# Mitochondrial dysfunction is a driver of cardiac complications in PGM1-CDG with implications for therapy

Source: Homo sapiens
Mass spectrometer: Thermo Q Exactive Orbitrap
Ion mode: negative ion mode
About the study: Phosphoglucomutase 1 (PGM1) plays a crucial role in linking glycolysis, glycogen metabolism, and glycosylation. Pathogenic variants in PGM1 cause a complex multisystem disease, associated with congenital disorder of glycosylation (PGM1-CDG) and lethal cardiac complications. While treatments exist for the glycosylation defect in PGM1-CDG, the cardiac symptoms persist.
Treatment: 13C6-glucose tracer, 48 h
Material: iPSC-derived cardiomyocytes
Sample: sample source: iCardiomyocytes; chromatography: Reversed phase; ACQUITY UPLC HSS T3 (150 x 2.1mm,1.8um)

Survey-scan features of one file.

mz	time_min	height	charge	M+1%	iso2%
525.355	23.36	2.3e6	1	31	-
481.292	23.36	2.2e6	1	25	-
527.407	23.36	6.7e5	1	32	-
192.139	23.37	8.2e5	-	-	-
300.145	23.37	6.2e5	-	-	-
130.944	23.38	1.7e7	1	1	-
256.119	23.38	8.1e5	-	-	-
438.286	23.38	6.5e5	-	-	-
164.084	23.38	4.9e5	-	-	-
271.155	23.40	2.2e6	-	-	-
313.213	23.40	2.2e6	1	15	-
222.150	23.40	2.0e6	-	-	-
224.093	23.40	5.7e5	-	-	-
468.344	23.40	5.2e5	-	-	-
314.197	23.43	1.4e6	1	19	-
450.297	23.43	6.8e5	-	-	-
210.114	23.43	6.7e5	-	-	-
528.329	23.43	5.1e5	1	38	-
437.223	23.44	5.1e5	-	-	-
212.137	23.45	2.0e6	-	-	-
281.187	23.46	6.5e5	-	-	-
141.092	23.47	6.7e6	-	-	-
223.145	23.47	5.3e6	1	13	-
338.269	23.48	5.0e5	-	-	-
509.360	23.50	7.8e5	1	31	-
282.207	23.51	4.1e6	1	17	-
212.137	23.51	2.5e6	-	-	-
301.213	23.51	1.7e6	-	-	-
379.296	23.52	2.0e6	1	26	-
241.192	23.55	9.3e5	-	-	-
229.164	23.55	8.8e5	-	-	-
139.077	23.56	7.3e6	1	8	-
252.160	23.56	1.4e6	-	-	-
85.030	23.58	1.3e6	-	-	-
230.140	23.58	7.6e5	-	-	-
355.259	23.59	9.4e5	1	24	-
199.098	23.61	5.5e5	-	-	-
196.098	23.62	3.1e6	-	-	-
253.155	23.62	2.5e6	1	15	-
221.129	23.62	5.7e5	-	-	-
